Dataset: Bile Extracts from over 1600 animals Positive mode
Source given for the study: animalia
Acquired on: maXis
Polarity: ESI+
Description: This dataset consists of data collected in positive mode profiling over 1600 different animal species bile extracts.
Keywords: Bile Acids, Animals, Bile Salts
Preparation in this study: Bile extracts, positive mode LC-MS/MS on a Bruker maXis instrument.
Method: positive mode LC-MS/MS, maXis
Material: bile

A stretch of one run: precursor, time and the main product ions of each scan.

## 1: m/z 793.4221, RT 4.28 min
Mass	INTENSITY
319.243	4
337.247	20
338.251	8
413.268	4
462.265	100
463.267	28
464.272	12
480.276	34
481.282	9
482.272	3
498.286	15
499.293	4
500.211	11
502.257	4
516.298	7
517.299	5
520.268	14
538.277	46
539.289	10
554.224	4
554.252	4
560.265	9

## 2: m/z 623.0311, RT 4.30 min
Mass	INTENSITY
245.939	4
269.935	5
287.946	5
289.943	7
290.927	4
311.948	4
331.953	12
333.952	4
351.960	8
393.970	22
395.966	5
413.976	18
415.972	15
455.987	20
457.985	6
475.993	24
477.989	37
478.983	6
540.006	100
541.008	14
558.018	36
623.031	95

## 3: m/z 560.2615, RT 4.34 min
Mass	INTENSITY
148.010	2
161.090	1
197.072	2
242.000	2
244.004	2
262.106	2
287.142	2
337.247	4
338.258	2
504.243	2
506.235	4
523.249	3
524.193	3
524.232	7
525.243	2
526.221	2
537.230	2
554.247	6
555.248	4
557.249	3
558.233	4
560.263	100

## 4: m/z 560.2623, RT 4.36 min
Mass	INTENSITY
199.127	1
227.150	2
241.994	3
270.039	2
337.116	1
337.256	5
380.189	2
506.230	2
508.237	1
516.182	3
524.230	3
525.249	3
534.208	2
540.241	2
554.238	7
555.162	2
555.254	4
556.243	2
557.243	2
558.177	2
558.242	5
560.262	100

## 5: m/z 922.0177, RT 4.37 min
Mass	INTENSITY
228.131	4
254.142	4
337.255	4
372.130	5
462.268	12
463.251	5
480.256	7
518.188	4
520.260	4
560.136	4
560.259	31
561.216	5
561.272	10
563.244	4
572.282	4
805.844	4
823.860	3
880.081	5
922.011	100

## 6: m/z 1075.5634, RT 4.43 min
Mass	INTENSITY
462.265	16
463.274	6
464.276	6
480.218	6
480.275	12
481.281	7
498.277	13
499.299	12
520.218	6
520.271	13
538.265	19
539.221	6
539.261	10
539.295	13
540.285	13
541.283	7
542.255	14
560.262	100
561.261	27
562.269	6
1073.513	8
1075.551	9

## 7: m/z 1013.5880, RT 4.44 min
Mass	INTENSITY
309.257	6
337.251	11
355.227	7
355.271	13
462.195	5
462.258	53
463.266	15
464.262	5
480.190	7
480.277	73
481.223	8
481.287	15
482.271	10
498.288	100
499.281	19
500.290	6
502.277	7
516.305	7
520.250	9
520.278	7
538.257	7
560.263	6

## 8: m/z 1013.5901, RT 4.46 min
Mass	INTENSITY
309.246	8
337.236	10
338.254	4
355.248	11
355.270	10
356.246	4
374.281	5
462.183	6
462.267	46
463.257	13
464.260	9
480.273	77
481.275	19
482.262	5
498.288	100
499.239	8
499.292	17
500.269	13
502.258	7
520.254	17
521.268	5
560.253	11

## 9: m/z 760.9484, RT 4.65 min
Mass	INTENSITY
148.006	3
339.263	4
462.267	5
463.263	3
464.282	100
465.285	30
466.287	9
467.290	3
480.277	4
482.289	13
483.289	4
486.261	22
487.265	7
500.303	3
504.192	3
504.275	26
505.277	8
506.283	3
522.165	3
522.288	51
523.283	16
524.286	7

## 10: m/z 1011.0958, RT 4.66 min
Mass	INTENSITY
462.262	16
464.282	100
465.286	32
466.275	8
480.279	11
482.294	51
483.292	13
484.289	4
486.268	3
498.284	10
499.297	3
500.307	18
501.302	3
504.276	10
516.292	6
520.270	3
522.286	93
523.287	24
524.289	7
981.607	3
999.598	7
1000.614	5

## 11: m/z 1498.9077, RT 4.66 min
Mass	INTENSITY
464.280	77
465.288	19
466.274	7
482.292	78
483.298	29
484.298	7
500.303	57
501.312	14
502.308	6
522.282	4
963.602	3
981.596	8
996.564	3
997.606	5
998.606	3
999.336	2
999.609	100
1000.606	64
1001.602	35
1002.615	8
1003.612	4
1021.572	3

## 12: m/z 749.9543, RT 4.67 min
Mass	INTENSITY
339.271	4
464.281	100
465.285	32
466.284	9
467.279	3
480.281	2
482.293	16
483.293	4
500.302	6
501.304	3

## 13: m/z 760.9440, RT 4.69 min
Mass	INTENSITY
339.268	5
397.269	8
398.267	2
464.282	100
465.286	30
466.279	8
482.293	17
483.294	6
486.263	8
487.263	4
500.303	13
501.305	3
504.274	27
505.277	9
522.284	79
523.289	23
524.286	8

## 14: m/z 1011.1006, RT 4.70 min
Mass	INTENSITY
462.259	5
464.282	90
465.289	26
466.284	8
480.277	5
482.292	40
483.288	10
484.298	4
498.284	5
500.303	74
501.304	22
502.305	6
504.277	9
505.281	3
516.294	3
522.285	100
523.287	34
524.285	12
525.291	3
999.605	15
1000.605	11
1001.605	7

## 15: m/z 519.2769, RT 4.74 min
Mass	INTENSITY
126.023	11
135.119	5
148.006	70
208.064	9
215.182	5
229.164	5
321.259	9
337.253	7
339.265	20
340.272	6
361.248	9
397.270	41
462.269	11
463.263	5
464.281	98
465.284	29
466.285	12
486.263	100
487.261	10
502.231	20
503.232	6
504.275	58

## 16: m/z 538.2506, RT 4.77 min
Mass	INTENSITY
148.005	5
243.170	1
285.126	3
360.126	1
395.262	3
413.277	1
443.328	1
460.288	1
460.325	2
484.251	1
502.166	2
502.227	14
503.226	3
504.176	2
504.232	2
520.178	4
520.247	20
520.315	2
521.239	8
522.239	2
536.205	2
538.252	100

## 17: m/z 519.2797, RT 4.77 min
Mass	INTENSITY
126.023	13
148.006	91
208.064	8
215.183	5
321.254	6
337.251	6
339.265	18
340.267	6
361.250	9
379.258	8
397.268	39
462.268	11
463.264	6
464.281	85
465.286	29
466.286	9
486.264	100
487.269	10
502.225	20
503.235	6
504.270	58
505.280	8

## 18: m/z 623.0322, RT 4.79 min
Mass	INTENSITY
125.993	4
269.938	4
287.948	5
289.943	5
331.955	12
333.951	4
351.961	8
353.954	5
373.961	4
393.970	21
413.976	14
415.972	15
455.988	19
457.982	5
475.993	24
477.991	36
478.982	4
540.007	100
541.010	13
558.018	33
559.026	5
623.031	88

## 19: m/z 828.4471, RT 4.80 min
Mass	INTENSITY
184.071	3
227.108	8
228.117	3
269.120	5
271.124	3
285.077	4
286.124	4
297.121	19
298.038	3
298.117	5
301.067	4
301.158	47
302.159	11
329.148	100
330.090	4
330.148	27
331.166	5
464.276	27
465.282	11
466.284	5
487.240	4
646.320	3

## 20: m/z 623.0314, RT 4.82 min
Mass	INTENSITY
269.937	6
287.943	5
289.942	6
331.954	14
333.954	5
351.961	8
353.952	6
373.964	5
393.969	23
395.966	4
413.975	15
415.975	13
416.959	5
455.986	22
457.982	9
475.994	21
477.989	43
540.006	100
541.007	12
558.019	34
559.024	5
623.032	89

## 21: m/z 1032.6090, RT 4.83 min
Mass	INTENSITY
339.274	4
399.321	3
417.335	3
464.281	100
465.287	29
466.281	7
482.293	29
483.295	9
497.294	2
500.301	27
501.306	11
522.287	9
538.250	2
544.268	11
545.265	3
952.623	2

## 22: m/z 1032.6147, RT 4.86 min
Mass	INTENSITY
339.266	4
417.328	2
462.270	2
464.282	100
465.287	33
466.286	7
475.337	2
480.274	2
482.229	3
482.291	20
483.294	10
498.289	2
500.301	21
501.302	10
502.300	2
544.262	4

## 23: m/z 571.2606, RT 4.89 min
Mass	INTENSITY
160.113	5
231.101	6
270.111	5
309.254	5
351.119	5
408.683	5
457.323	7
458.330	5
473.293	5
473.335	6
475.331	22
476.352	6
491.313	6
496.676	6
516.180	7
517.436	5
519.277	13
545.242	10
553.248	16
554.246	10
569.257	5
571.260	100

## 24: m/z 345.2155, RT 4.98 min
Mass	INTENSITY
146.061	53
147.051	14
159.057	8
161.069	20
162.057	11
172.039	17
173.056	8
173.077	17
184.077	23
185.082	10
187.086	13
199.089	8
200.088	7
201.066	8
205.065	7
206.070	16
207.082	8
219.078	31
284.202	32
285.198	100
286.200	16
345.216	23

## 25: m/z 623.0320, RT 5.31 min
Mass	INTENSITY
204.973	5
287.948	5
289.940	5
329.957	4
331.956	12
351.962	7
352.943	4
353.950	4
393.964	20
413.978	15
415.972	16
455.987	16
457.981	5
475.990	20
477.989	38
478.987	6
539.890	5
540.004	100
541.004	13
558.017	31
559.017	4
623.032	86

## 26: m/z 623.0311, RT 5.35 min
Mass	INTENSITY
204.974	5
269.941	5
289.941	7
290.927	6
309.957	5
331.952	11
333.957	5
351.958	12
353.955	7
373.960	4
393.968	24
413.975	19
415.973	16
455.986	22
457.980	6
475.992	22
477.989	44
478.990	7
540.005	97
541.012	13
558.016	38
623.031	100

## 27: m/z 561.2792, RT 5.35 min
Mass	INTENSITY
104.111	3
142.939	100
144.936	6
148.007	10
159.115	4
160.950	3
161.144	2
177.133	3
271.221	2
285.223	3
332.114	3
365.289	2
377.236	3
381.311	3
399.322	6
407.304	3
441.327	15
442.344	4
528.285	3
528.315	6
540.243	4
561.283	26

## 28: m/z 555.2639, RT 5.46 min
Mass	INTENSITY
125.134	3
136.081	4
142.939	8
213.167	4
215.171	4
223.079	4
225.174	4
281.225	4
301.155	4
365.316	8
366.324	5
379.288	5
442.331	4
457.311	6
459.344	6
475.326	5
519.195	5
537.068	3
537.272	11
555.262	100

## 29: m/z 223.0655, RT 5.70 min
Mass	INTENSITY
107.056	51
139.092	39
149.028	70
155.977	41
178.034	39
179.117	45
207.037	100
209.014	54
210.022	72

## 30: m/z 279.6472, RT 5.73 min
Mass	INTENSITY
104.109	20
105.112	5
112.991	5
125.002	15
130.999	8
149.015	20
163.010	5
166.068	7
167.026	13
184.074	100
190.967	14
198.968	9
205.108	5
210.964	9
216.982	21
228.973	19
240.102	15
241.010	5
244.029	12
246.986	13
254.987	6
258.047	8

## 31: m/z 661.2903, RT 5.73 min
Mass	INTENSITY
104.112	13
172.068	7
184.077	8
205.103	6
206.101	5
255.120	13
281.069	5
299.132	6
300.132	6
301.161	6
313.154	100
314.156	32
315.131	6
315.168	7
341.142	14
383.162	8
455.167	8
457.203	12
458.182	6
483.247	32
484.253	12
542.310	8

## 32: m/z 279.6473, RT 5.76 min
Mass	INTENSITY
104.108	23
112.992	13
131.003	6
136.936	6
147.030	6
149.015	28
167.024	19
180.959	7
181.035	9
184.028	6
184.074	100
185.079	7
190.967	14
198.973	9
210.969	7
216.977	28
228.984	25
233.131	6
240.092	8
244.003	6
244.024	6
258.043	12

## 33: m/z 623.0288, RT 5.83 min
Mass	INTENSITY
274.931	5
289.942	9
290.929	6
291.939	4
331.953	13
351.963	8
373.968	5
391.976	5
393.971	19
395.961	5
413.968	12
415.974	10
455.990	17
457.988	6
475.994	19
477.992	37
478.977	5
540.005	96
541.008	10
558.018	35
559.022	4
623.034	100

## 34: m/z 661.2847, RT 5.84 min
Mass	INTENSITY
184.078	3
190.086	6
205.100	4
255.114	6
283.111	4
285.156	4
299.123	5
299.140	4
300.154	4
301.152	3
313.155	100
314.155	15
315.136	9
329.140	3
331.129	3
341.150	7
425.173	3
427.181	4
455.181	10
456.185	5
457.193	7
661.290	16

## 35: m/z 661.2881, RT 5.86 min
Mass	INTENSITY
148.077	3
190.087	9
205.101	5
207.114	5
227.105	4
255.112	13
271.111	3
283.114	4
287.140	4
299.139	5
300.145	6
301.126	5
313.154	100
314.151	16
315.138	12
340.136	4
341.143	6
342.153	3
427.186	8
455.181	14
457.203	13
661.286	18

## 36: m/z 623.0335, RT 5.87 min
Mass	INTENSITY
245.939	5
287.945	7
289.934	5
290.923	5
329.961	5
331.952	10
351.958	10
353.957	6
393.970	21
395.974	4
413.976	17
415.975	16
455.989	20
457.984	6
475.992	20
477.991	34
496.002	4
539.897	6
540.007	100
541.006	11
558.017	29
623.035	88

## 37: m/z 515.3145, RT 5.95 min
Mass	INTENSITY
102.055	2
104.111	35
123.123	3
146.983	10
184.076	4
197.074	4
198.080	2
208.063	2
213.165	3
227.137	4
227.178	3
234.081	2
240.102	3
313.275	17
319.254	4
320.243	3
337.257	7
415.239	3
459.246	100
460.256	11
462.271	14
463.263	3

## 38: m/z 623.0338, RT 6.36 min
Mass	INTENSITY
165.090	5
184.072	6
245.942	5
289.943	7
291.940	6
331.955	18
351.962	10
353.948	6
393.971	27
395.964	7
413.980	11
415.971	16
455.988	20
457.984	8
475.994	23
477.991	36
478.974	5
540.006	100
541.009	12
558.019	33
559.016	5
623.032	87

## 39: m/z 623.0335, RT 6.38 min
Mass	INTENSITY
125.992	8
165.097	10
184.076	12
269.939	7
289.941	6
290.929	7
291.938	6
331.952	11
351.959	12
393.970	22
395.968	6
413.976	12
415.975	14
455.984	14
457.987	7
475.991	20
477.991	31
478.968	6
540.006	100
541.011	12
558.016	31
623.034	84

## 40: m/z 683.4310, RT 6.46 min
Mass	INTENSITY
146.966	3
146.985	3
165.095	4
184.076	23
260.135	13
316.101	3
339.982	3
340.110	19
340.725	3
341.117	4
379.263	3
487.208	3
487.276	12
488.282	4
489.292	3
546.273	4
546.344	6
621.983	4
622.048	5
680.268	3
680.381	3
683.432	100

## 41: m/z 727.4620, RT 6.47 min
Mass	INTENSITY
146.983	5
184.073	100
185.075	3
199.023	13
217.035	16
218.031	4
298.934	3
342.211	3
451.348	4
452.366	6
469.247	4
469.283	4
469.365	25
470.375	16
487.266	6
511.380	5
542.486	5
543.481	4
645.393	9
666.439	6
666.487	4
727.459	68

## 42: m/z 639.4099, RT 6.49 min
Mass	INTENSITY
135.004	6
145.103	3
165.091	7
165.125	5
178.882	3
184.076	23
185.077	6
189.154	5
191.184	4
335.247	4
639.402	100

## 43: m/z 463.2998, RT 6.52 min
Mass	INTENSITY
112.054	4
121.097	3
127.029	4
134.996	3
184.068	7
312.338	3
337.139	5
372.989	3
429.001	3
463.296	100

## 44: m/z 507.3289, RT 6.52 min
Mass	INTENSITY
118.123	3
125.007	4
165.097	4
184.071	12
243.217	3
245.053	6
259.123	5
281.113	3
306.891	4
310.848	3
381.211	4
421.166	3
507.327	100

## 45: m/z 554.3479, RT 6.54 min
Mass	INTENSITY
114.130	5
116.074	18
131.944	4
132.140	19
156.968	5
184.066	9
186.071	7
198.974	5
212.065	8
212.105	100
213.078	7
213.110	10
217.034	4
251.111	4
341.300	9
345.091	5
361.033	4
476.321	6
551.293	10
551.348	31
552.322	12
552.361	30

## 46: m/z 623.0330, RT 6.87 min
Mass	INTENSITY
184.072	13
289.951	5
290.925	5
329.946	5
331.952	15
351.965	11
391.975	5
393.972	20
395.960	7
413.974	15
415.969	15
455.992	23
457.984	9
475.988	24
477.992	38
478.992	5
539.904	7
540.006	98
541.005	15
558.018	33
559.017	6
623.034	100

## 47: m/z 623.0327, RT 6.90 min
Mass	INTENSITY
184.075	9
269.938	9
289.946	11
290.927	6
291.949	7
292.931	7
331.952	14
333.951	6
351.959	10
353.946	9
393.965	19
413.977	16
415.971	15
455.984	17
457.984	7
475.987	23
477.991	43
478.981	6
540.010	100
541.005	14
558.016	34
623.032	98

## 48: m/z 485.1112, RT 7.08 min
Mass	INTENSITY
184.074	3
225.047	4
226.050	2
227.039	4
229.227	2
287.013	2
299.074	4
300.065	2
301.052	5
302.027	2
302.053	4
319.102	2
375.168	2
485.112	100

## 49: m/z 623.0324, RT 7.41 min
Mass	INTENSITY
168.002	7
184.075	13
248.978	8
287.949	9
289.943	9
311.951	7
331.955	11
351.959	9
352.944	8
373.962	7
393.973	32
395.966	7
413.972	24
415.972	18
455.987	18
475.989	29
477.989	43
540.007	100
541.001	14
558.014	40
559.010	6
623.033	89

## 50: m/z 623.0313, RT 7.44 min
Mass	INTENSITY
125.993	6
184.074	7
248.981	6
289.945	12
290.927	8
331.951	11
351.958	11
393.963	17
395.973	7
413.978	17
415.970	15
455.987	21
457.977	6
475.993	24
476.992	8
477.912	6
477.990	43
478.991	10
540.008	100
541.003	13
558.016	30
623.031	85

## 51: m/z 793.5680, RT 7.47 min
Mass	INTENSITY
125.006	2
146.982	13
184.074	100
185.079	17
599.501	3
613.528	2
621.480	3
622.487	2
625.507	3
719.460	3
737.455	2
745.490	5
749.528	2
778.512	5
779.529	5
782.579	4
786.609	3
789.626	5
790.565	2
790.623	3

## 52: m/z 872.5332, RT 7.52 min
Mass	INTENSITY
146.984	65
184.074	100
185.069	11
502.336	6
599.516	11
621.325	5
621.492	31
622.436	5
622.490	15
623.490	5
625.525	14
626.533	7
745.461	25
746.487	8
747.487	5
749.500	13
750.487	5
804.422	5
804.543	29
805.568	19
808.568	18
809.577	8

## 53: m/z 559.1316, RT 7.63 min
Mass	INTENSITY
184.079	4
223.062	2
225.031	1
225.053	2
227.022	1
227.055	1
264.893	1
287.016	2
301.004	1
301.045	1
334.238	1
355.080	1
494.405	1
559.129	100

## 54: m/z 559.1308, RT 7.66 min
Mass	INTENSITY
184.051	1
184.078	1
223.066	1
225.041	2
226.045	1
226.941	1
227.044	1
228.017	1
228.041	1
287.001	1
299.014	1
299.059	2
300.028	1
301.029	1
301.065	3
302.069	1
303.072	1
305.024	1
356.075	1
356.920	1
357.074	2
559.130	100

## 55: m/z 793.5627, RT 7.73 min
Mass	INTENSITY
146.982	12
184.073	100
185.077	15
186.081	4
595.477	3
599.512	3
621.481	3
625.505	3
719.461	3
733.474	3
745.493	3
749.504	3
778.528	6
779.546	2
782.567	7
789.549	2
789.624	7
790.601	2

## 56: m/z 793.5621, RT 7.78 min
Mass	INTENSITY
146.984	13
184.074	100
185.076	13
186.081	5
599.508	2
609.473	3
621.484	4
622.498	2
625.513	2
719.442	3
733.476	2
735.468	2
737.510	3
745.473	4
750.520	2
778.531	4
782.574	6
783.570	4
784.568	2
786.599	4
789.619	4
793.552	4

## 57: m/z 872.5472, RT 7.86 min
Mass	INTENSITY
146.983	100
184.076	73
185.081	11
599.491	15
600.499	11
603.544	14
621.491	61
622.498	33
625.522	17
626.510	9
689.548	9
745.474	71
746.416	10
746.490	27
749.507	26
804.454	18
804.542	89
805.388	10
805.515	33
805.553	48
806.546	16
808.577	28

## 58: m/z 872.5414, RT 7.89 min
Mass	INTENSITY
146.984	99
147.989	11
184.074	89
185.073	13
599.486	17
599.519	17
621.478	93
622.481	39
625.527	14
626.481	10
745.380	10
745.473	65
746.476	40
749.468	19
749.511	20
804.284	11
804.548	100
805.556	43
806.564	14
808.588	39
809.596	13
811.507	14

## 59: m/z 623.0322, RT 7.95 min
Mass	INTENSITY
199.020	8
274.929	7
289.954	14
291.932	12
331.957	18
333.949	10
351.963	17
352.949	8
353.948	15
354.944	8
393.969	28
413.969	18
415.978	14
449.377	10
455.990	25
475.993	21
477.991	41
478.981	15
540.003	100
541.004	19
558.001	29
623.031	97

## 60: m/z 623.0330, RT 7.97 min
Mass	INTENSITY
184.078	10
287.945	7
289.953	7
292.932	9
329.949	8
331.947	19
333.947	7
349.962	9
351.959	10
353.956	7
393.966	40
413.976	12
415.972	14
455.990	25
457.977	12
475.941	8
475.990	28
477.988	55
539.906	10
540.003	100
541.014	16
558.016	46

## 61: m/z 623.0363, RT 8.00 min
Mass	INTENSITY
184.074	11
289.945	11
290.936	10
331.946	10
333.948	7
351.952	7
352.935	6
353.959	10
393.970	35
395.964	8
411.957	6
413.977	18
415.972	30
455.987	26
457.989	12
475.997	20
477.928	9
477.992	51
540.006	100
541.016	16
558.015	33
623.035	94

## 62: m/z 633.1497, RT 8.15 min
Mass	INTENSITY
158.964	1
181.009	1
184.072	2
199.017	1
223.066	1
224.070	1
225.047	1
226.047	1
287.010	1
288.013	1
299.061	1
300.058	1
301.057	1
305.006	1
355.073	1
356.075	1
357.071	2
359.028	1
362.033	1
633.149	100

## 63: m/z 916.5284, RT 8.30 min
Mass	INTENSITY
146.984	100
147.986	5
184.077	29
325.006	6
575.453	9
575.504	22
576.512	7
577.532	7
597.484	35
598.445	6
598.499	20
599.473	9
721.477	54
722.491	30
723.479	8
724.499	5
780.563	92
781.462	8
781.559	70
782.506	16
782.563	40
783.572	10
